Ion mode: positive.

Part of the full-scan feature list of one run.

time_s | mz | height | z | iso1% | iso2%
301 | 128.952 | 2.7e1 | - | - | -
301 | 142.959 | 6.1e0 | - | - | -
301 | 112.018 | 3.6e1 | - | - | -
302 | 169.978 | 1.6e1 | - | - | -
304 | 186.959 | 6.7e1 | - | - | -
304 | 128.959 | 3.8e1 | - | - | -
304 | 539.191 | 1.1e1 | - | - | -
304 | 156.966 | 2.2e1 | - | - | -
305 | 149.946 | 1.0e1 | - | - | -
305 | 139.971 | 6.3e0 | - | - | -
306 | 182.980 | 2.3e1 | - | - | -
306 | 159.968 | 2.1e1 | - | - | -
306 | 447.175 | 3.6e1 | - | - | -
307 | 129.039 | 8.4e0 | - | - | -
308 | 743.163 | 2.7e1 | - | - | -
308 | 413.248 | 5.1e0 | - | - | -
309 | 141.958 | 3.8e1 | - | - | -
309 | 787.207 | 3.1e1 | - | - | -
309 | 110.018 | 2.7e1 | - | - | -
309 | 111.979 | 1.5e1 | - | - | -
310 | 130.016 | 1.5e1 | - | - | -
310 | 745.208 | 5.1e0 | - | - | -
311 | 639.195 | 3.1e1 | - | - | -
313 | 114.973 | 1.4e1 | - | - | -
313 | 111.517 | 9.1e0 | - | - | -
316 | 891.194 | 7.3e1 | - | - | -
318 | 157.998 | 2.1e1 | - | - | -
319 | 101.046 | 8.2e0 | - | - | -
320 | 111.018 | 7.0e1 | - | - | -
320 | 141.966 | 5.8e1 | - | - | -
321 | 186.960 | 8.4e1 | - | - | -
321 | 143.965 | 1.4e1 | - | - | -
322 | 110.019 | 3.2e1 | - | - | -
323 | 128.962 | 4.0e1 | - | - | -
323 | 139.026 | 1.5e1 | - | - | -
323 | 114.972 | 1.1e1 | - | - | -
324 | 520.218 | 2.3e1 | - | - | -
324 | 111.514 | 1.0e1 | - | - | -
325 | 112.965 | 8.1e0 | - | - | -
327 | 100.514 | 1.3e1 | - | - | -
